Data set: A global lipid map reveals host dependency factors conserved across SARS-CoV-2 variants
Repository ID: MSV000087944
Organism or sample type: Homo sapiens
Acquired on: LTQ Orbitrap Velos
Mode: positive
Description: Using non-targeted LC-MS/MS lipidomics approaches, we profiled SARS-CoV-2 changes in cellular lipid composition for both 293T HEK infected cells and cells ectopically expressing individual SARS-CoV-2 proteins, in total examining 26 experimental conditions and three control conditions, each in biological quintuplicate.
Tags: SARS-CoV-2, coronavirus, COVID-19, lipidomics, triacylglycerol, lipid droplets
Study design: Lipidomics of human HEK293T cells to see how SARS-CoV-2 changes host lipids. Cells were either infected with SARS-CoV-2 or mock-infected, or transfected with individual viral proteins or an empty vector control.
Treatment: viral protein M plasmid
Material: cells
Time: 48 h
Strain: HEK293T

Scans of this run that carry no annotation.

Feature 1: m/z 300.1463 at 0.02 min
m_z = [268.3161, 283.1864, 282.2619, 123.1015, 269.2323, 125.1584, 265.2723, 81.0323, 199.1157, 225.2529]
ab = [100, 96, 47, 21, 14, 13, 13, 10, 8, 5]

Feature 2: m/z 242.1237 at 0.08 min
m_z = [224.1604, 225.2149, 142.1416, 189.1663, 182.1570, 196.2312, 169.0508, 149.9994, 102.0948, 83.0410]
ab = [100, 43, 42, 37, 17, 16, 11, 10, 7, 6]

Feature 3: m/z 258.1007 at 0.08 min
m_z = [258.0974, 128.9028, 246.8915, 186.0604, 177.9104]
ab = [100, 1, 1, 1, 1]

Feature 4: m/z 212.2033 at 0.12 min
m_z = [152.1986, 178.9335, 86.0414, 130.1670, 176.1272, 168.1512, 193.9302]
ab = [100, 76, 40, 25, 23, 7, 6]

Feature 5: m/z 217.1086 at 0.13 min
m_z = [173.1343, 155.1796, 111.1157, 199.1799, 189.1227, 157.1527, 129.0609, 125.0981, 156.1368]
ab = [100, 83, 71, 68, 17, 16, 7, 6, 5]

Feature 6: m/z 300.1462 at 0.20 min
m_z = [283.2745, 282.3146, 156.0566, 264.2193, 256.2508, 99.8679, 211.0227]
ab = [100, 23, 11, 8, 7, 6, 5]

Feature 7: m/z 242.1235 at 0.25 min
m_z = [225.2441, 142.0965, 198.0203, 214.1984, 140.1584, 80.8836]
ab = [100, 23, 16, 10, 9, 5]

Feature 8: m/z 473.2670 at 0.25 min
m_z = [391.0867, 415.2589, 454.8454, 390.2865, 255.2633, 365.1849, 399.4199, 388.9145, 281.3105, 137.0878]
ab = [100, 60, 54, 30, 28, 25, 22, 21, 21, 20]

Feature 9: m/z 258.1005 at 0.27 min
m_z = [258.0973, 148.8341, 180.8025, 182.1328, 151.9748, 120.8346, 135.8242, 143.9183, 245.1919]
ab = [100, 2, 1, 1, 1, 1, 1, 1, 1]

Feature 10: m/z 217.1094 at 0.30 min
m_z = [155.0909, 199.2431, 173.0891, 156.1184, 111.1191, 142.1104, 81.0389, 109.1358, 157.1736, 119.0510]
ab = [100, 91, 68, 25, 23, 12, 11, 11, 7, 7]

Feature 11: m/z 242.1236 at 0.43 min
m_z = [224.2721, 225.2092, 207.2175, 210.1404, 196.1823, 85.0533, 199.0213, 149.1818, 199.9128]
ab = [100, 48, 48, 17, 15, 14, 9, 6, 5]

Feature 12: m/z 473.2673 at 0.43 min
m_z = [415.2557, 455.3098, 411.1469, 368.4329, 320.9571, 405.3955, 360.4054, 213.2242, 198.0938, 388.9719]
ab = [100, 86, 80, 57, 52, 48, 35, 27, 26, 26]

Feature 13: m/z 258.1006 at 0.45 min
m_z = [258.0974, 167.9244, 100.0453, 234.8533]
ab = [100, 2, 1, 1]

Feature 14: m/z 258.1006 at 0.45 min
m_z = [240.1214, 241.2187, 208.2336, 91.0828]
ab = [100, 63, 15, 5]

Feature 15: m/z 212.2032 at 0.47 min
m_z = [136.1711, 180.2283, 179.1434, 150.1082]
ab = [100, 58, 38, 7]

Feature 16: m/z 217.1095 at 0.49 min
m_z = [155.1340, 173.1354, 199.1238, 128.9739, 189.1968, 87.1060, 185.1826, 156.9662, 161.0985]
ab = [100, 97, 63, 17, 14, 10, 8, 7, 7]

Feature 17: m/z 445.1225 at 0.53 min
m_z = [429.0883, 341.0797, 426.7011, 436.8719, 362.9532, 375.2661]
ab = [100, 17, 11, 11, 10, 5]

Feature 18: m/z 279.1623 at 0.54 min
m_z = [220.9732, 149.0253, 107.8662, 275.9760, 180.8317, 214.9916, 207.9222, 93.9389]
ab = [100, 57, 45, 41, 40, 38, 37, 37]

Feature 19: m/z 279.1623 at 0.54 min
m_z = [205.1375, 261.2685, 149.0775, 251.1737, 223.2375, 219.8482, 201.1646, 105.0893, 114.0480, 209.1925]
ab = [100, 97, 29, 22, 18, 17, 15, 11, 9, 9]

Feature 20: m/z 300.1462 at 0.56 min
m_z = [283.2030, 268.1883, 282.2114, 122.9221, 151.0993, 158.1203, 265.3105, 84.9885, 284.0614, 271.1134]
ab = [100, 58, 42, 18, 13, 10, 9, 7, 5, 4]

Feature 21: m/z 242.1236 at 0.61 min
m_z = [224.2396, 225.1826, 207.2551, 157.1245, 184.2141, 214.2658, 232.1929, 223.1115, 148.1571, 209.0219]
ab = [100, 98, 83, 37, 37, 27, 15, 12, 12, 11]

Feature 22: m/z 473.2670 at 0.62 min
m_z = [455.3070, 361.3740, 259.1354, 385.0594, 415.2218, 389.1255, 390.9445, 282.9475, 388.2069, 191.1526]
ab = [100, 82, 81, 41, 37, 34, 20, 20, 19, 15]

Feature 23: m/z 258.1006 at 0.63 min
m_z = [258.0974, 113.1305, 193.1138, 202.1319, 100.0098, 203.7680, 218.7725, 209.8676, 214.0396]
ab = [100, 2, 2, 2, 2, 1, 1, 1, 1]

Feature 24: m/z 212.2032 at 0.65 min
m_z = [136.1107, 194.1618, 152.1503, 123.1323, 138.1466, 166.1355, 111.0797, 153.1290]
ab = [100, 62, 54, 34, 22, 16, 13, 11]

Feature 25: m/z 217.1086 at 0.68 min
m_z = [173.1239, 199.1256, 155.1073, 111.1336, 128.1602, 197.8979]
ab = [100, 90, 55, 20, 8, 4]

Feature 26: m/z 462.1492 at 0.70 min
m_z = [445.1493, 444.5078, 376.8570, 419.1651, 403.1355, 380.1081]
ab = [100, 20, 11, 6, 4, 4]

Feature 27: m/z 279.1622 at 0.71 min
m_z = [220.9722, 186.9864]
ab = [100, 48]

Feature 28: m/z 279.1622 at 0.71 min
m_z = [205.1244, 251.2153, 243.3023, 177.1888, 148.9295, 137.1589, 261.2593, 221.0231]
ab = [100, 13, 11, 10, 9, 8, 6, 5]

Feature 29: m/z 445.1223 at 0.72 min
m_z = [428.9792, 363.0212, 341.0899, 199.2048, 359.0275, 436.7141]
ab = [100, 17, 15, 6, 5, 4]

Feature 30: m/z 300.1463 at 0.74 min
m_z = [268.2712, 282.3194, 283.1919, 231.2139, 284.0813, 99.1048, 218.2220, 269.3022, 96.0298, 227.0774]
ab = [100, 95, 89, 26, 18, 14, 11, 11, 8, 7]

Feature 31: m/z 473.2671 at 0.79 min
m_z = [454.9749, 390.8634, 415.1847, 327.0720, 387.9890, 281.3140, 456.4119, 386.2404, 325.0833, 243.2372]
ab = [100, 70, 37, 19, 18, 16, 15, 10, 9, 8]

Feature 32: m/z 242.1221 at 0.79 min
m_z = [225.2011, 201.0288, 182.2101, 207.1987]
ab = [100, 15, 11, 6]

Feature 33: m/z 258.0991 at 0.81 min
m_z = [258.0970, 118.1554, 133.1205, 253.8144, 196.1714, 182.0489, 197.8673, 117.9328]
ab = [100, 2, 2, 2, 1, 1, 1, 1]

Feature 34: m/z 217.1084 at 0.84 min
m_z = [199.1838, 173.1339, 155.1728, 189.0942, 129.1101, 125.0001, 111.0608, 55.0439]
ab = [100, 62, 49, 13, 10, 9, 9, 8]

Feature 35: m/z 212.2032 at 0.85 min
m_z = [194.1785, 136.1533, 73.0018, 155.0151, 179.1407, 140.1739]
ab = [100, 46, 45, 35, 27, 12]

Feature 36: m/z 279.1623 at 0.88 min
m_z = [205.1549, 149.0909, 221.0867, 153.0057, 197.2233, 204.0103, 196.2012, 237.1626, 169.1775, 205.7706]
ab = [100, 50, 29, 27, 14, 12, 12, 9, 7, 4]

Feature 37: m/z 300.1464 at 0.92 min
m_z = [283.2795, 268.2667, 279.0182, 240.7888, 114.1080, 269.2179, 111.1080, 214.2339, 138.1052, 186.9680]
ab = [100, 97, 29, 24, 20, 20, 18, 18, 17, 17]

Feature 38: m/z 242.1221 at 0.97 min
m_z = [225.1842, 224.2425, 207.2162, 196.2497, 156.1508, 142.1716]
ab = [100, 72, 55, 38, 13, 5]

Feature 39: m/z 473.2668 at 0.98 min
m_z = [391.0437, 455.3870, 265.2551, 375.1826, 343.6779, 389.0468, 405.1025, 454.3732, 357.1375, 341.3002]
ab = [100, 44, 40, 37, 30, 28, 24, 23, 19, 19]

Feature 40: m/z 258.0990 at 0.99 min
m_z = [258.0973, 185.8088, 150.0774, 194.8831, 238.2177, 90.8886, 168.8251, 201.7862, 119.0160, 212.9251]
ab = [100, 2, 2, 2, 2, 2, 2, 2, 2, 2]

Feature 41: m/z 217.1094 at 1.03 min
m_z = [173.0724, 155.1081, 199.1234, 111.0834, 125.0214, 158.0875]
ab = [100, 97, 41, 18, 13, 7]

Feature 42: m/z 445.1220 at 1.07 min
m_z = [429.0197, 362.9931, 340.9426, 426.9714]
ab = [100, 17, 12, 6]

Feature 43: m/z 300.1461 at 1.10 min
m_z = [283.2970, 265.2412, 243.9746, 282.3299, 199.1831, 166.1788, 198.1171, 139.1470, 242.0865, 180.8002]
ab = [100, 42, 33, 32, 27, 23, 15, 15, 11, 9]

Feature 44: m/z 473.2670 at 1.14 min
m_z = [415.2610, 429.5210, 379.1165, 391.0201, 336.0649, 464.9900, 402.2950, 358.2767, 438.1424, 349.0861]
ab = [100, 35, 33, 29, 21, 19, 17, 16, 15, 15]

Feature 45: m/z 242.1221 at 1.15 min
m_z = [224.2407, 225.1584, 207.2470, 183.1086, 125.0225]
ab = [100, 67, 8, 8, 7]

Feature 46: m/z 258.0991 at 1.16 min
m_z = [258.0970, 228.1092, 92.9365, 112.0258, 121.9602, 152.9289, 140.9080]
ab = [100, 2, 2, 2, 2, 2, 2]

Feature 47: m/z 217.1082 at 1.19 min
m_z = [199.1158, 155.1303, 173.1454, 111.0759, 158.1763, 171.1164, 149.1549]
ab = [100, 97, 85, 27, 25, 8, 8]

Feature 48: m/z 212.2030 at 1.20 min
m_z = [141.1266, 136.1205, 135.1702, 122.1534]
ab = [100, 99, 30, 9]

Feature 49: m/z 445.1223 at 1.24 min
m_z = [429.1665, 362.9586, 341.0876, 426.3600, 387.1682, 403.1755, 409.4022, 385.2119, 367.3146, 273.7603]
ab = [100, 20, 16, 11, 7, 7, 5, 5, 5, 4]

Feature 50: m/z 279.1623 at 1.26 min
m_z = [205.1379, 221.0280, 209.2207, 261.2281, 149.1557, 127.0850, 262.2707, 249.2027, 161.1405, 243.2240]
ab = [100, 51, 21, 17, 16, 13, 9, 7, 4, 4]

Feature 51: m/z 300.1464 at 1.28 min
m_z = [268.2724, 283.2537, 240.2610, 282.2104, 269.3190, 212.2185, 281.1993, 225.2392, 111.1142, 224.1626]
ab = [100, 64, 34, 28, 19, 17, 15, 15, 13, 12]

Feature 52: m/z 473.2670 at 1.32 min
m_z = [283.2034, 412.9334, 455.2094, 357.2348, 416.0605, 361.1782, 383.2636, 439.4181, 345.2415, 392.0865]
ab = [100, 86, 75, 75, 48, 47, 42, 40, 30, 29]

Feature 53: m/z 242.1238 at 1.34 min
m_z = [225.2134, 224.1656, 142.1313, 170.0708, 207.2571, 168.1443]
ab = [100, 46, 21, 20, 15, 6]

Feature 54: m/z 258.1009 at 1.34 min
m_z = [258.0972, 97.9733, 113.0100]
ab = [100, 2, 2]

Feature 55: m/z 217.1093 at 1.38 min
m_z = [217.1078, 155.0710, 173.0813, 111.0453, 186.1248, 215.1149, 176.9521]
ab = [100, 23, 20, 6, 3, 2, 2]

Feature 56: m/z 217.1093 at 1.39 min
m_z = [155.0841, 173.1503, 199.1191, 111.0854, 129.1348, 158.0272]
ab = [100, 56, 48, 18, 9, 9]

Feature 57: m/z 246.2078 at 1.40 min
m_z = [228.3457, 97.2248, 70.3180, 165.3074, 227.6185]
ab = [100, 35, 22, 14, 5]

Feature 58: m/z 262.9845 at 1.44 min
m_z = [105.0424, 217.1677, 151.0850, 246.2862, 194.2121, 245.2573, 110.0937, 155.1317, 136.1086, 177.0129]
ab = [100, 40, 39, 17, 14, 10, 9, 7, 6, 5]

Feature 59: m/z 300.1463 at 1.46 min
m_z = [283.2773, 282.2377, 225.0748, 229.2522, 268.3324, 273.2254, 165.1966]
ab = [100, 70, 29, 27, 23, 13, 13]

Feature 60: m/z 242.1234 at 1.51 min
m_z = [225.2082, 224.1364, 206.1681, 196.2013, 207.2573, 121.0925, 142.1579, 137.1501, 181.9809, 95.1249]
ab = [100, 19, 15, 12, 11, 11, 10, 10, 9, 7]
